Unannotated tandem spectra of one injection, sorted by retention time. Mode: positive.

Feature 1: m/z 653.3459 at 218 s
strong (>30%): 211.083 311.139 337.117
medium (5-30%): 86.100 120.085 130.055 147.082 201.132 241.089 253.095 258.119 307.163 327.179 338.121

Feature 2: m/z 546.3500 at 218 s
strong (>30%): 169.104 211.152 268.176 282.192 433.262
medium (5-30%): 141.108 143.123 171.119 183.156 265.165 353.268 381.265 434.265 546.350

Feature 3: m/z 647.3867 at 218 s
strong (>30%): 86.100 173.135 201.131 203.074 316.163 385.187 403.198
medium (5-30%): 175.078 245.195 298.152 332.231 386.190 498.276 516.287

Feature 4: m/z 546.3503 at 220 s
strong (>30%): 141.108 169.104 211.152 268.176 282.192 433.262
medium (5-30%): 143.123 170.106 171.119 183.156 265.165 353.269 381.265 546.350

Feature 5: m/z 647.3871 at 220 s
strong (>30%): 86.100 173.135 201.131 203.074 316.163 385.187 403.198
medium (5-30%): 175.078 245.195 298.151 332.231 386.190 404.201 498.276

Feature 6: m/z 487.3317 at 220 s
strong (>30%): 86.100 215.147 243.143
medium (5-30%): 102.059 132.106 197.135 216.150 244.147 245.195 356.233
weak (<5%): 87.102 110.074 129.073 246.198

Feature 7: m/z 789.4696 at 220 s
strong (>30%): 345.154 789.477
medium (5-30%): 143.087 201.132 316.163 327.142 346.157 414.178 430.246 458.242 527.265 545.278 640.356 658.366

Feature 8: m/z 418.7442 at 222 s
strong (>30%): 149.066
medium (5-30%): 105.038 150.069 211.105
weak (<5%): 70.069 110.076 153.109 156.108 167.076 175.126 223.164 269.117 288.214 408.251

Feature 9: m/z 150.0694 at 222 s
strong (>30%): 105.040
medium (5-30%): 77.043 95.054 106.043
weak (<5%): 78.046 96.057 150.069

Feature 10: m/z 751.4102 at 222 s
strong (>30%): 86.101 136.081 228.143 250.129 270.192 278.125 285.167 339.217 368.175 384.240 502.287 519.314 547.311 751.410

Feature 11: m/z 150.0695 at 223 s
strong (>30%): 105.040
medium (5-30%): 77.043 95.054 106.043
weak (<5%): 78.047 96.057 150.070

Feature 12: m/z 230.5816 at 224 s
strong (>30%): 105.039 149.066 197.021 215.032
medium (5-30%): 77.043 95.054 106.042 150.070 160.998 179.009
weak (<5%): 163.035 181.047 198.023 216.035

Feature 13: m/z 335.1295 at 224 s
strong (>30%): 105.038 197.021 215.032 230.080 267.065 285.077
medium (5-30%): 106.041 149.066 160.998 163.035 179.009 181.046 207.063 225.074

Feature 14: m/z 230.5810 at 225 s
strong (>30%): 105.039 149.066 197.020 215.031
medium (5-30%): 77.043 95.054 106.042 150.070 160.998 179.009
weak (<5%): 117.006 163.034 181.047 216.033

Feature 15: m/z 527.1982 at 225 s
strong (>30%): 181.057
medium (5-30%): 149.066 153.061 182.060 185.088 325.104
weak (<5%): 105.038 140.053 154.067 155.077 199.069 211.105 343.115 525.218

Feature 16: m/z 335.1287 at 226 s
strong (>30%): 105.038 149.066 197.021 215.032 230.079 267.066 285.077
medium (5-30%): 106.043 120.086 150.069 163.034 179.009 181.047 207.061

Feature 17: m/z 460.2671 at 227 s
strong (>30%): 86.102 120.086 201.130 207.120 242.158
medium (5-30%): 132.108 171.120 173.136 197.138 233.088 243.146 262.129 330.195 349.166

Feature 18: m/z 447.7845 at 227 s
strong (>30%): 89.063 133.091 177.119 233.086
medium (5-30%): 86.100 105.037 144.083 149.066 221.144 234.089 235.093 251.089 277.109 425.236

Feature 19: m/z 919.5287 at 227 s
strong (>30%): 458.280 919.530
medium (5-30%): 120.086 260.171 309.169 327.178 440.270 441.253 459.281 462.254 572.328 660.363 788.426 789.430

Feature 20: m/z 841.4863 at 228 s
strong (>30%): 86.101 129.108 201.131 229.127 243.144 245.196 358.176 471.264 598.322 598.823 719.391 719.893 841.487
medium (5-30%): 215.147

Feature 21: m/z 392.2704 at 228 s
strong (>30%): 86.101 199.189
medium (5-30%): 87.104 120.085 166.093 227.184 279.182
weak (<5%): 121.089 149.029 149.066 167.096 200.190 233.084 233.174

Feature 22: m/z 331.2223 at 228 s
strong (>30%): 149.066 331.223
medium (5-30%): 105.038 329.208
weak (<5%): 95.053 110.076 121.106 150.070 169.079 197.019 211.081 215.032 230.081 285.078

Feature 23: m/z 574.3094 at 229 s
strong (>30%): 365.151 572.354
medium (5-30%): 86.100 129.107 130.091 147.118 181.056 198.157 258.157 276.166 285.077 287.072 297.194 366.155

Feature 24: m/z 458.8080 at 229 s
strong (>30%): 89.064 133.091 177.119 233.088
medium (5-30%): 73.032 80.058 86.101 87.048 102.072 120.084 124.085 155.104 247.068 251.172

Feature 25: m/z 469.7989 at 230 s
strong (>30%): 89.064 133.091 177.119
medium (5-30%): 86.101 124.087 144.084 166.096 221.148 233.085 261.120 277.107 447.251 467.278 468.280

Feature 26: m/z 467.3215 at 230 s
strong (>30%): 89.064 120.086 133.091 177.119
medium (5-30%): 72.085 124.086 144.084 166.096 172.068 233.087 240.122 261.124 465.225 465.268

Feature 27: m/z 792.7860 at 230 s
strong (>30%): 86.100 129.107 201.131 229.127 258.153 275.183 358.176 388.270 684.748 710.416
medium (5-30%): 147.118 257.172 501.362 711.086

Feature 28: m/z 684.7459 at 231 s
strong (>30%): 86.101 129.108 201.132 229.127 258.156 358.175
medium (5-30%): 72.085 215.148 243.144 259.102 275.182 388.272 399.167 501.360

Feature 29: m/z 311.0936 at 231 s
strong (>30%): 108.049 156.018 156.083
medium (5-30%): 92.054 154.068 155.075 157.086 173.065 218.032 245.113 311.094
weak (<5%): 127.056 141.059 230.089

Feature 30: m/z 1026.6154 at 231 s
strong (>30%): 358.176 1026.618
medium (5-30%): 129.108 229.127 242.196 275.183 359.178 371.245 388.272 443.270 471.264 599.367
weak (<5%): 311.093 472.268

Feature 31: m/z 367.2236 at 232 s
strong (>30%): 197.020 215.031 251.135 365.209 367.225
medium (5-30%): 105.039 149.066 179.011 207.039 230.056 233.123 293.149 349.214 365.150

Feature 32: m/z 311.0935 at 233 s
strong (>30%): 108.049 156.018 156.083
medium (5-30%): 92.054 154.068 155.075 157.086 173.066 218.031 245.114 311.094
weak (<5%): 127.055 141.059 230.089

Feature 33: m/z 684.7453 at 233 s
strong (>30%): 86.101 129.107 201.132 229.128 258.154 259.103
medium (5-30%): 72.086 102.060 199.116 257.171 358.174 388.268 399.169 614.451

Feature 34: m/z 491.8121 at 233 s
strong (>30%): 89.064 133.092 177.120
medium (5-30%): 86.101 102.072 120.085 124.086 144.084 149.064 166.095 218.108 233.088 281.183 285.077

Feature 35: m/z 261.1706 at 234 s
strong (>30%): 120.086
medium (5-30%): 103.059 105.039 105.074 113.039 114.096 121.089 129.076 132.087 170.111 188.152 215.032 216.145 217.084

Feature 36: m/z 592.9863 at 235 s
strong (>30%): 129.107 277.116
medium (5-30%): 84.084 86.101 130.070 157.141 159.098 185.136 201.130 229.127 240.143 260.206 278.119 337.119

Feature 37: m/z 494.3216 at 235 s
strong (>30%): 89.064 102.072 124.087 133.092 177.119 277.117
medium (5-30%): 73.033 80.060 146.101 155.107 233.088 267.063 278.121 285.076

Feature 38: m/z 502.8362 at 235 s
strong (>30%): 89.064 133.091 177.119
medium (5-30%): 73.033 80.059 86.099 87.048 102.072 124.086 134.095 144.084 146.099 221.149 277.116

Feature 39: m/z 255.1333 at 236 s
strong (>30%): 105.038 149.066
medium (5-30%): 95.054 121.034 150.071
weak (<5%): 77.045 106.041 111.051 135.084 137.103 151.082 163.084 169.092 215.031

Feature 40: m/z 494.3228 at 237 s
strong (>30%): 86.101 136.081
medium (5-30%): 89.064 129.107 133.091 201.131 215.030 229.127 233.088 235.155 267.065 285.078 303.044 491.291

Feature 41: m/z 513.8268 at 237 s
strong (>30%): 89.064 102.074 133.092 177.119 305.148
medium (5-30%): 80.059 86.101 87.048 109.106 124.087 135.123 144.084 193.167 211.178

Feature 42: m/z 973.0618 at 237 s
strong (>30%): 86.101 235.154 245.196 263.150 850.465 850.967 973.063
medium (5-30%): 136.082 362.224 620.320 729.396 733.410 851.468 907.511

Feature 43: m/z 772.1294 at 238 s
strong (>30%): 129.108 136.081 235.154 263.150
medium (5-30%): 229.128 236.157 242.197 258.156 259.103 264.154 275.184 358.177 388.273 627.880

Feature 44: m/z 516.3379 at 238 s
strong (>30%): 89.064 102.073 133.092 305.149
medium (5-30%): 80.059 86.102 87.048 111.078 124.086 136.082 177.120 233.089 306.154 307.159

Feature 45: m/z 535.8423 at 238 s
strong (>30%): 89.064 133.092 177.120
medium (5-30%): 86.101 87.050 102.074 124.087 129.108 144.084 155.106 166.097 211.116 221.146 300.172

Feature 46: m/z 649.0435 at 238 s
strong (>30%): 86.101 132.107 136.082 235.154 245.197 263.149 337.119
medium (5-30%): 72.085 201.133 229.127 259.102 358.177 399.167 451.185

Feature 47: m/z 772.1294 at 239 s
strong (>30%): 129.108 136.082 235.154 263.150
medium (5-30%): 86.101 229.128 236.158 242.197 258.157 259.104 264.153 275.183 358.176 388.271

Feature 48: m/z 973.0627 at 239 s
strong (>30%): 235.154 245.196 263.150 733.410 850.464 850.967 973.062
medium (5-30%): 86.101 136.081 362.224 620.320 729.399 907.015 907.516

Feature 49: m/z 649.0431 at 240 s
strong (>30%): 337.119
medium (5-30%): 86.100 129.109 132.109 136.082 201.130 235.155 259.101 263.151 277.108 338.122 443.212 444.217 451.184

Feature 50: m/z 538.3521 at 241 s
strong (>30%): 89.064 133.092
medium (5-30%): 73.034 80.060 86.101 102.074 120.088 124.088 129.108 136.081 177.119 261.112 325.137 535.317

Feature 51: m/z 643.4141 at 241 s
strong (>30%): 201.114 229.110 328.184 459.284
medium (5-30%): 151.045 153.109 157.140 230.115 231.125 231.178 268.141 282.194 397.189 460.290

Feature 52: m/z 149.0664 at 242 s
strong (>30%): 95.054 105.040
medium (5-30%): 77.043 106.043 149.067
weak (<5%): 78.046 131.058

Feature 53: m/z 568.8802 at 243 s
strong (>30%): 89.064 133.092 177.120
medium (5-30%): 80.058 87.049 102.073 124.086 131.077 134.096 144.084 155.106 166.098 221.147 567.336

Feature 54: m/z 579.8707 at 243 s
strong (>30%): 89.065 133.092 144.084 177.120
medium (5-30%): 87.049 102.074 124.087 155.107 166.098 173.138 201.131 221.149 267.168 337.119

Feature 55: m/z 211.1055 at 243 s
strong (>30%): 105.039 149.066
medium (5-30%): 77.043 95.054 106.042
weak (<5%): 95.089 105.075 107.091 109.105 133.105 135.122 137.103 150.070 151.117

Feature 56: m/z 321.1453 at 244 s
strong (>30%): 321.146
medium (5-30%): 240.208
weak (<5%): 81.071 84.084 93.074 105.039 105.073 120.086 123.046 125.100 133.108 215.029 220.106 305.185

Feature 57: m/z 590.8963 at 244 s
strong (>30%): 89.064 133.092 177.120
medium (5-30%): 80.060 86.101 87.049 102.074 124.087 131.077 144.084 155.105 178.124 221.148 589.346

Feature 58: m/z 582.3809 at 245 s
strong (>30%): 89.065 133.093 177.119
medium (5-30%): 73.033 80.059 86.101 87.050 102.074 124.087 136.083 146.102 155.106 173.136 342.199

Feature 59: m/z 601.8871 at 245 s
strong (>30%): 89.064 133.092 177.120
medium (5-30%): 86.103 87.048 102.072 124.088 134.097 144.084 166.099 178.124 188.113 221.150 407.076

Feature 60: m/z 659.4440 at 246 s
strong (>30%): 169.105 211.153 268.178 282.194 353.271 381.267 546.354 659.444
medium (5-30%): 181.058 183.157 279.183 283.197 415.254 528.342

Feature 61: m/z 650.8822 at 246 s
strong (>30%): 173.136 201.133 230.124 337.119 337.238
medium (5-30%): 70.070 155.089 183.157 213.097 231.127 300.205 338.126 365.234 594.350

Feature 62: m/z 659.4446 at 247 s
strong (>30%): 169.105 211.153 268.178 282.194 353.270 381.267 546.355 659.444
medium (5-30%): 120.087 141.108 183.158 279.183 415.255 528.344

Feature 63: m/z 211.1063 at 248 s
strong (>30%): 105.039 149.067
medium (5-30%): 95.054 150.070
weak (<5%): 77.044 106.042

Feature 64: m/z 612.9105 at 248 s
strong (>30%): 133.092 177.120 281.165 305.166 611.372
medium (5-30%): 86.101 89.064 175.124 211.087 230.150 277.136 282.166 385.210 387.123

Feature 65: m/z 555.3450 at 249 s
strong (>30%): 136.082 249.171 277.168 279.183
medium (5-30%): 86.101 137.085 166.094 199.190 227.186 250.174 278.171 280.186
weak (<5%): 120.086 390.257

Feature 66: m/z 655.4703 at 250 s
strong (>30%): 183.158 211.153 280.178 298.190 393.269 411.280 655.470
medium (5-30%): 86.101 201.133 229.111 324.243 506.358 524.369 542.380

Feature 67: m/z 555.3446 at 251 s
strong (>30%): 86.101 136.082 249.171 277.167
medium (5-30%): 137.086 166.094 199.191 227.187 250.175 261.171 278.170 279.183 553.320 553.361

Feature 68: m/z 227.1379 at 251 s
strong (>30%): 105.039 119.055 149.067
medium (5-30%): 77.043 91.058 93.075 95.054 95.090 106.042 107.091 123.087 150.070 152.037 163.083

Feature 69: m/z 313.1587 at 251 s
strong (>30%): 105.038 149.066
medium (5-30%): 150.070 211.085 225.103 237.099
weak (<5%): 105.074 106.043 133.071 169.082 249.102 253.098 259.123 277.136

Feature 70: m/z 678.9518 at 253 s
strong (>30%): 89.065 133.092 337.120 365.155
medium (5-30%): 131.077 136.082 169.104 177.123 351.227 365.204 366.158 367.152 367.228 677.408

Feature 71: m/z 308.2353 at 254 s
strong (>30%): 290.224 308.235
medium (5-30%): 136.082 179.138 262.228 291.228
weak (<5%): 122.065 123.074 137.088 178.130 180.143 192.146 206.163 263.231

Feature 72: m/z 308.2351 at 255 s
strong (>30%): 290.224 308.235
medium (5-30%): 122.065 136.082 179.139 262.227 291.228
weak (<5%): 123.073 137.087 149.100 178.131 180.141 192.146 206.163

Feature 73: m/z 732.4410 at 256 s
strong (>30%): 169.103 211.154 268.177 282.193 353.269 381.266 415.250 732.438
medium (5-30%): 120.086 133.092 205.107 352.179 528.340 619.354

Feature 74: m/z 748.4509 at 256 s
strong (>30%): 286.135 300.169 399.225 564.310 565.313
medium (5-30%): 153.109 201.116 229.113 282.192 357.191 371.228 470.269 566.313 583.355

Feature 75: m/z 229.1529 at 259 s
strong (>30%): 105.038 149.066
medium (5-30%): 81.075 91.059 95.052 95.091 106.040 109.106 119.091 150.069 152.038 157.111 165.045 215.032

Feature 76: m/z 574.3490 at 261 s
strong (>30%): 169.105 239.150 310.189 365.153
medium (5-30%): 141.107 211.152 240.152 268.177 282.193 311.190 335.197 366.157 381.267 409.258

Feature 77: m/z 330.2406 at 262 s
strong (>30%): 149.066
medium (5-30%): 105.038 125.065 127.117 131.091 149.102 150.071 181.130 191.115 209.125
weak (<5%): 95.091 107.090 121.106 163.117

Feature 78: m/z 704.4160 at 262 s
strong (>30%): 244.164 268.177 433.261
medium (5-30%): 141.105 169.103 242.220 245.169 265.166 365.152 434.265 440.256 539.329 702.476 704.418

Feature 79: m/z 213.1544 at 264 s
strong (>30%): 105.038 149.065
medium (5-30%): 77.042 95.053 106.042 150.069
weak (<5%): 79.061 81.072 96.057 107.091 109.069 121.069 135.122 152.036

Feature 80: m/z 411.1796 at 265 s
strong (>30%): 131.090 149.102 231.109 291.132 351.155 411.179
medium (5-30%): 95.053 107.090 199.141 209.124 292.133 352.157 409.235 409.272

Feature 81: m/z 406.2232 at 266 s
strong (>30%): 131.091 149.101
medium (5-30%): 95.052 107.091 111.086 121.108 125.101 149.066 150.106 175.104 197.018 213.121 227.140 373.240

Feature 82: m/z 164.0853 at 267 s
strong (>30%): 95.053 105.039
medium (5-30%): 77.043 106.043
weak (<5%): 78.047 96.057

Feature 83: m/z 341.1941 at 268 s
strong (>30%): 105.038 163.083
medium (5-30%): 109.108 149.018 149.102 150.990 169.003 191.023 197.021 209.033 212.993 215.033 253.024 269.116

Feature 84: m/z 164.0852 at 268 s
strong (>30%): 95.053 105.039
medium (5-30%): 77.042 106.042
weak (<5%): 78.048 79.059 96.057

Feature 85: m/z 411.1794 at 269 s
strong (>30%): 149.066 149.102 291.130 351.156 411.178
medium (5-30%): 107.090 123.086 131.092 269.116 349.181 352.160 367.194 409.239 409.270

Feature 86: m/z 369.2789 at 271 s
strong (>30%): 151.118 277.226 367.225
medium (5-30%): 81.075 91.059 93.075 95.090 109.107 133.106 135.123 147.122 155.113 229.151 251.117

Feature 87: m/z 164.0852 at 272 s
strong (>30%): 95.053 105.040
medium (5-30%): 77.043 106.043
weak (<5%): 78.046 96.057

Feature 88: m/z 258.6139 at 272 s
strong (>30%): 105.038 163.082 197.020 215.031
medium (5-30%): 106.042 160.998 164.085 179.009 216.036
weak (<5%): 95.053 198.023 211.037 229.049 233.044

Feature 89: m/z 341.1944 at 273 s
strong (>30%): 105.038 163.083 229.095 283.107
medium (5-30%): 131.007 149.019 150.990 169.000 209.035 212.993 215.032 253.024 265.100 271.112

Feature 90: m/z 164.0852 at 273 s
strong (>30%): 95.053 105.040
medium (5-30%): 77.043 106.042
weak (<5%): 78.046 96.057

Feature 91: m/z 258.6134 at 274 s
strong (>30%): 105.038 197.020 215.031
medium (5-30%): 95.053 106.041 160.998 163.082 164.085 179.008 211.035 216.034
weak (<5%): 198.022 229.047 233.041

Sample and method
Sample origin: Homo sapiens
MS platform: maXis
Preparation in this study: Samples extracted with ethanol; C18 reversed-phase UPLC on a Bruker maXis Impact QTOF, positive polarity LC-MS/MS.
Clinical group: healthy late preterm infant
Material: oral cavity swab
Method: C18 RP-UPLC maXis Impact positive mode
Repository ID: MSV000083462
